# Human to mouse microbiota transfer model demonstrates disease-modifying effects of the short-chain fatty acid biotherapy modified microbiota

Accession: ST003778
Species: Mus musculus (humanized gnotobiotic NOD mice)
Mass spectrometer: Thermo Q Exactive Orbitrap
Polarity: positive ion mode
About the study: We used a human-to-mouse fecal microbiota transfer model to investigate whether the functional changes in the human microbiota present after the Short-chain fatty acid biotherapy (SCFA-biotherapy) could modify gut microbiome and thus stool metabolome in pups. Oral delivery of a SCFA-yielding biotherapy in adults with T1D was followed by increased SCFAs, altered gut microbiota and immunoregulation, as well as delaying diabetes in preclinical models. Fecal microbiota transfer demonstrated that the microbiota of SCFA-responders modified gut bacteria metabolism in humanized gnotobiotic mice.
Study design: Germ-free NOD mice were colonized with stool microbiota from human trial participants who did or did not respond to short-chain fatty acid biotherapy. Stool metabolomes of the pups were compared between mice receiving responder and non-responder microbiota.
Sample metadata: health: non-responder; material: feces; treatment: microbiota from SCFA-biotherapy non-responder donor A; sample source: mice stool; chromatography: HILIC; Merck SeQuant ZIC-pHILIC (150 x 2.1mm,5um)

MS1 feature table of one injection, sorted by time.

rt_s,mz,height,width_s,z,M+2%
671,287.160,1.1e6,23,-,-
672,176.129,2.2e6,15,-,-
672,359.144,2.2e6,25,-,-
672,353.134,1.7e6,28,-,-
672,152.071,1.2e6,25,-,-
673,188.103,5.4e6,17,-,-
673,253.119,3.2e6,33,-,-
673,245.186,1.9e6,13,-,-
673,209.093,1.6e6,18,-,-
673,333.103,1.5e6,15,-,-
673,202.108,5.6e6,47,-,-
673,128.071,5.2e6,35,-,-
673,236.129,4.4e6,14,-,-
673,178.108,2.4e6,40,-,-
673,201.076,1.4e6,27,-,-
673,324.192,1.1e6,13,-,-
673,281.162,1.1e6,11,-,-
674,265.155,5.0e6,15,-,-
674,289.092,3.5e6,65,-,-
674,172.097,1.9e6,12,-,-
674,298.115,1.8e6,25,-,-
674,430.158,1.7e6,19,-,-
674,356.148,1.2e6,8,-,-
674,358.149,1.1e6,41,-,-
675,343.198,3.6e6,18,-,-
675,195.113,3.4e6,16,-,-
675,266.160,1.7e6,13,-,-
675,372.141,1.4e6,13,-,-
675,190.071,1.4e6,23,-,-
675,522.212,1.1e6,20,-,-
676,165.103,1.8e6,14,-,-
676,211.095,1.8e6,11,-,-
676,250.093,1.5e6,60,-,-
676,391.188,1.5e6,38,-,-
676,202.071,1.3e6,17,-,-
677,158.093,3.8e6,15,-,-
677,333.155,1.9e6,14,-,-
677,334.149,1.6e6,21,-,-
677,288.088,1.4e6,17,-,-
677,351.155,1.3e6,63,-,-
677,246.109,1.2e6,33,-,-
678,272.136,5.3e6,16,-,-
678,367.150,2.2e6,47,-,-
678,322.188,1.6e6,19,-,-
678,112.051,1.2e6,12,-,-
679,246.097,4.8e6,68,-,-
679,191.103,3.1e6,25,-,-
679,326.145,3.0e6,70,-,-
679,380.156,2.7e6,31,-,-
679,359.241,2.4e6,23,-,-
679,238.129,2.4e6,18,-,-
679,245.161,2.3e6,15,-,-
679,291.107,2.0e6,56,-,-
679,280.165,1.7e6,15,-,-
679,336.192,1.6e6,28,-,-
679,282.108,1.4e6,44,-,-
679,322.129,1.2e6,37,-,-
679,205.090,1.2e6,12,-,-
680,294.181,2.7e6,15,-,-
680,264.087,2.6e6,19,-,-
680,180.087,2.4e6,22,-,-
680,468.172,1.7e6,17,-,-
680,302.208,1.5e6,16,-,-
680,252.123,1.2e6,33,-,-
680,335.161,1.2e6,22,-,-
680,255.086,1.2e6,76,-,-
681,303.138,2.6e6,25,-,-
681,243.098,2.5e6,29,-,-
681,104.053,2.1e6,9,-,-
681,310.091,1.8e6,61,-,-
681,240.109,1.4e6,35,-,-
681,352.187,1.3e6,37,-,-
681,553.262,1.2e6,15,-,-
681,307.102,1.1e6,26,-,-
682,198.088,2.6e6,15,-,-
682,345.131,2.1e6,24,-,-
682,483.246,1.1e6,11,-,-
682,399.140,1.1e6,15,-,-
683,156.072,5.2e6,13,-,-
683,256.130,4.3e6,31,-,-
683,356.709,3.3e6,16,2,-
683,341.170,2.5e6,25,-,-
683,348.128,1.5e6,19,-,-
683,344.093,1.5e6,15,-,-
683,370.149,1.1e6,23,-,-
683,296.074,3.2e6,18,-,-
683,182.093,1.8e6,17,-,-
683,273.157,1.4e6,23,-,-
683,361.245,1.2e6,38,-,-
684,277.118,4.6e6,17,-,-
684,316.164,2.6e6,15,-,-
684,182.102,2.1e6,14,-,-
684,385.256,1.1e6,16,-,-
685,401.193,1.3e6,30,-,-
685,358.168,1.2e6,16,-,-
686,314.173,1.7e6,14,-,-
687,410.131,4.8e6,16,-,-
687,341.263,1.3e6,65,-,-
688,255.108,1.6e6,39,-,-
689,283.128,4.0e6,35,-,-
689,251.140,3.0e6,19,-,-
689,227.140,2.8e6,16,-,-
689,249.124,2.5e6,15,-,-
689,186.088,2.4e6,17,-,-
689,231.134,1.5e6,22,-,-
690,331.234,3.6e6,35,-,-
690,434.166,3.1e6,54,-,-
690,219.087,2.8e6,24,-,-
690,340.124,1.8e6,41,-,-
690,263.089,1.2e6,15,-,-
690,347.182,1.1e6,17,-,-
691,180.077,1.8e6,15,-,-
691,514.251,1.4e6,72,-,-
691,285.157,1.3e6,15,-,-
692,276.144,3.6e6,19,-,-
692,433.183,1.1e6,28,-,-
693,331.100,2.5e6,45,-,-
693,371.160,2.2e6,13,1,-
693,188.056,1.5e6,15,-,-
693,197.054,2.0e6,18,-,-
693,237.087,1.2e6,32,-,-
694,259.185,3.0e6,14,-,-
694,173.056,1.1e6,21,-,-
695,188.071,5.6e6,18,-,-
695,313.139,3.0e6,35,-,-
695,225.087,2.4e6,17,-,-
695,158.045,2.0e6,21,-,-
695,140.082,1.5e6,13,-,-
695,329.171,1.4e6,65,-,-
695,215.139,1.1e6,22,-,-
695,282.096,1.1e6,105,-,-
696,320.162,3.6e6,18,1,-
696,171.066,1.7e6,35,-,-
696,296.161,1.2e6,16,-,-
697,175.072,5.7e6,21,-,-
697,406.150,1.5e6,18,-,-
697,316.138,1.4e6,77,-,-
697,357.250,1.3e6,25,-,-
697,767.889,1.2e6,24,-,-
698,211.106,3.4e6,16,-,-
698,414.203,2.9e6,17,-,-
698,276.121,2.4e6,18,-,-
698,315.118,2.2e6,23,-,-
698,194.118,1.7e6,52,-,-
699,197.093,3.7e6,21,-,-
699,293.114,2.9e6,28,-,-
699,138.055,2.7e6,17,-,-
699,217.069,1.8e6,31,-,-
699,155.054,1.5e6,13,-,-
699,358.165,1.4e6,11,-,-
699,331.130,1.3e6,12,-,-
700,127.039,2.4e6,30,-,-
700,176.129,2.4e6,14,-,-
700,238.144,1.2e6,11,-,-
700,270.109,1.2e6,17,-,-
700,345.224,1.1e6,18,-,-
701,207.087,3.0e6,29,-,-
701,153.055,1.8e6,29,-,-
702,240.123,3.7e6,15,-,-
702,413.192,1.5e6,19,-,-
702,376.161,1.2e6,7,-,-
703,239.090,1.6e6,22,-,-
703,404.155,1.4e6,46,-,-
703,259.093,1.4e6,15,-,-
703,265.130,1.3e6,12,-,-
703,314.143,1.2e6,44,-,-
703,180.102,1.1e6,15,-,-
703,362.144,1.7e6,35,-,-
703,291.134,1.6e6,14,-,-
703,310.177,1.5e6,28,-,-
704,341.133,2.0e6,37,-,-
705,380.134,1.5e6,59,-,-
705,465.272,1.4e6,22,-,-
705,375.140,1.2e6,22,-,-
706,127.050,4.6e6,15,-,-
706,206.045,3.1e6,32,-,-
706,306.119,3.0e6,78,-,-
706,325.176,1.1e6,59,-,-
707,222.134,3.6e6,16,-,-
707,379.199,3.6e6,15,-,-
707,346.111,2.4e6,22,-,-
707,333.166,1.2e6,29,-,-
707,418.230,1.2e6,20,-,-
708,213.088,2.9e6,15,-,-
708,214.108,2.8e6,28,-,-
710,227.114,2.2e6,17,-,-
710,245.097,1.5e6,13,-,-
710,337.124,1.3e6,14,-,-
710,260.145,1.2e6,12,-,-
711,301.138,2.2e6,24,-,-
711,279.108,1.9e6,19,-,-
711,192.124,1.2e6,20,-,-
711,342.080,1.2e6,16,-,-
711,339.118,1.1e6,63,-,-
712,347.125,2.9e6,26,-,-
712,319.150,2.5e6,26,-,-
712,202.119,2.3e6,15,-,-
712,298.165,1.2e6,20,-,-
713,112.051,5.0e6,16,-,-
713,386.157,4.2e6,21,-,-
713,222.055,1.1e6,15,-,-
714,184.072,2.2e6,26,-,-
714,351.176,1.5e6,19,-,-
714,180.066,1.4e6,17,-,-
714,323.124,1.4e6,65,-,-
714,456.149,1.3e6,47,-,-
714,266.113,1.2e6,18,-,-
714,145.048,1.1e6,13,-,-
714,272.149,1.7e6,30,-,-
714,302.123,1.5e6,15,-,-
714,290.159,1.3e6,15,-,-
715,205.082,5.6e6,28,-,-
715,230.139,4.7e6,20,-,-
715,217.091,4.2e6,15,-,-
715,266.075,4.1e6,14,-,-
715,228.098,4.1e6,18,-,-
715,263.112,2.7e6,15,-,-
715,323.161,2.1e6,22,-,-
715,348.178,1.1e6,12,-,-
716,324.131,3.7e6,34,-,-
716,329.085,3.2e6,40,-,-
716,197.054,1.2e6,15,-,-
716,368.155,1.1e6,28,-,-
717,355.149,2.5e6,35,1,-
717,230.122,1.3e6,23,-,-
717,234.044,1.2e6,17,-,-
717,373.161,1.2e6,34,-,-
718,255.096,2.1e6,56,-,-
718,218.139,1.5e6,35,-,-
718,312.145,1.1e6,37,-,-
719,177.088,1.8e6,57,-,-
719,188.038,1.6e6,14,-,-
719,317.161,1.4e6,14,-,-
719,293.150,1.3e6,19,-,-
720,273.107,4.5e6,35,-,-
720,154.050,1.5e6,24,-,-
720,168.102,1.4e6,15,-,-
721,427.183,3.4e6,22,-,-
721,184.108,2.9e6,17,-,-
721,253.082,1.9e6,14,-,-
721,165.055,1.6e6,16,-,-
721,313.152,1.5e6,16,-,-
721,264.145,1.4e6,31,-,-
721,417.198,1.2e6,26,-,-
721,240.074,1.2e6,15,-,-
722,183.066,1.7e6,16,-,-
722,209.140,1.5e6,14,-,-
722,262.081,1.3e6,13,-,-
722,349.177,1.2e6,29,-,-
722,299.160,1.2e6,34,-,-
723,304.139,3.1e6,25,-,-
723,313.176,1.4e6,26,-,-
723,217.155,1.2e6,19,-,-
723,332.193,1.2e6,33,-,-
723,224.056,1.1e6,14,-,-
724,170.093,2.5e6,17,-,-
724,144.077,2.3e6,15,-,-
724,133.117,1.5e6,55,-,-
724,347.229,1.2e6,18,-,-
724,302.122,1.2e6,30,-,-
724,214.072,3.2e6,65,-,-
724,285.055,1.6e6,12,-,-
724,295.091,1.4e6,25,-,-
724,185.057,1.1e6,14,-,-
726,187.072,4.4e6,17,-,-
726,363.141,3.8e6,16,1,-
726,213.124,3.5e6,59,-,-
726,289.176,3.1e6,18,-,-
726,345.225,1.4e6,27,-,-
726,368.191,1.2e6,21,-,-
726,246.060,1.2e6,13,-,-
726,385.161,1.1e6,62,-,-
727,325.101,3.1e6,17,-,-
727,499.204,1.5e6,71,-,-
727,211.145,1.5e6,17,-,-
727,385.123,1.4e6,37,-,-
727,346.209,1.3e6,15,-,-
727,209.054,1.3e6,15,-,-
728,173.043,3.1e6,22,-,-
728,399.186,2.9e6,15,-,-
728,424.182,1.4e6,24,-,-
728,209.093,1.3e6,19,-,-
728,226.119,1.2e6,32,-,-
729,235.108,2.4e6,14,-,-
729,287.160,1.9e6,12,-,-
729,247.080,1.9e6,36,-,-
730,204.124,4.5e6,31,-,-
730,281.150,4.1e6,16,-,-
730,181.098,1.3e6,15,-,-
730,195.025,1.2e6,17,-,-
731,224.113,5.2e6,57,-,-
731,279.132,3.7e6,16,-,-
731,271.141,2.8e6,18,-,-
731,389.240,1.2e6,23,-,-
732,203.103,5.6e6,18,-,-
732,319.133,1.9e6,23,-,-
732,309.144,1.2e6,21,-,-
732,341.147,1.1e6,10,-,-
733,406.102,5.0e6,50,-,-
733,204.098,1.5e6,27,-,-
733,217.119,1.1e6,26,-,-
733,304.153,3.4e6,42,-,-
733,397.136,2.8e6,21,-,-
733,317.085,1.8e6,42,-,-
733,497.758,1.7e6,19,-,-
733,210.113,1.5e6,9,-,-
733,404.166,1.5e6,24,-,-
733,317.171,1.1e6,16,-,-
733,391.183,1.1e6,18,-,-
734,318.081,4.9e6,21,-,-
734,296.114,3.0e6,24,1,-
734,332.171,2.2e6,28,-,-
734,421.183,2.0e6,15,-,-
734,225.124,1.4e6,29,-,-
734,476.329,1.4e6,78,-,-
735,286.142,3.4e6,14,-,-
735,228.033,1.5e6,19,-,-
735,147.077,1.2e6,16,-,-
735,132.102,1.1e6,20,-,-
736,360.165,5.5e6,36,-,-
736,388.256,1.6e6,35,-,-
737,203.140,4.8e6,14,-,-
738,340.161,2.2e6,17,-,-
738,411.057,2.1e6,51,-,-
738,498.259,1.1e6,24,-,-
739,371.194,4.3e6,20,1,-
739,254.150,3.5e6,15,-,-
740,240.108,3.7e6,14,-,-
740,492.170,2.8e6,25,-,-
740,193.090,1.3e6,33,-,-
740,256.166,1.2e6,14,-,-
741,241.130,4.7e6,18,-,-
741,225.074,1.6e6,30,-,-
741,222.077,1.2e6,24,-,-
742,339.154,5.1e6,20,-,-
742,274.140,4.2e6,19,-,-
742,371.144,3.7e6,29,-,-
742,257.113,3.2e6,15,-,-
742,224.129,3.0e6,17,-,-
742,411.138,1.9e6,21,-,-
742,194.103,1.5e6,46,-,-
742,309.130,1.5e6,15,-,-
742,218.124,1.3e6,12,-,-
743,409.182,5.1e6,15,1,-
743,248.150,1.9e6,16,-,-
743,231.085,1.1e6,28,-,-
743,328.138,3.4e6,18,-,-
743,320.134,2.2e6,37,-,-
743,195.077,1.3e6,12,-,-
743,197.091,1.1e6,16,-,-
743,341.171,1.1e6,34,-,-
744,284.125,1.5e6,39,-,-
744,316.152,1.4e6,53,-,-
744,358.180,1.4e6,16,-,-
744,274.062,1.2e6,15,-,-
745,203.053,4.7e6,30,-,-
745,275.160,2.0e6,17,-,-
745,247.141,2.0e6,16,-,-
745,279.119,1.4e6,14,-,-
745,315.155,1.3e6,37,-,-
745,348.099,1.2e6,23,-,-
746,345.164,4.4e6,15,-,-
746,291.155,3.5e6,36,-,-
746,299.122,3.1e6,33,-,-
746,262.093,2.7e6,26,-,-
746,222.088,1.4e6,35,-,-
746,276.144,1.4e6,24,-,-
746,206.066,1.4e6,18,-,-
747,202.071,5.5e6,18,-,-
747,357.179,5.4e6,20,-,-
747,226.071,3.8e6,25,-,-
747,605.181,2.8e6,15,1,-
747,413.155,2.6e6,26,-,-
747,240.097,2.2e6,14,-,-
747,317.135,1.3e6,31,-,-
747,254.124,1.2e6,17,-,-
747,394.198,1.2e6,28,-,-
747,326.144,1.2e6,35,-,-
748,253.155,3.2e6,13,-,-
749,216.123,5.2e6,17,-,-
749,234.134,3.3e6,23,-,-
749,180.102,2.8e6,13,-,-
749,273.059,1.2e6,16,-,-
749,353.171,1.1e6,34,-,-
750,345.129,3.3e6,27,-,-
750,304.103,2.8e6,86,-,-
750,222.134,2.8e6,15,-,-
750,208.118,2.8e6,26,-,-
750,152.077,1.9e6,17,-,-
750,211.106,1.9e6,15,-,-
750,291.119,1.8e6,35,-,-
750,329.183,1.6e6,14,-,-
750,374.239,1.5e6,56,-,-
750,268.105,1.4e6,28,-,-
750,348.128,1.1e6,9,-,-
751,342.140,4.2e6,51,-,-
751,152.057,2.7e6,19,-,-
751,701.494,2.6e6,100,-,-
751,341.134,2.4e6,20,-,-
751,183.096,1.7e6,23,-,-
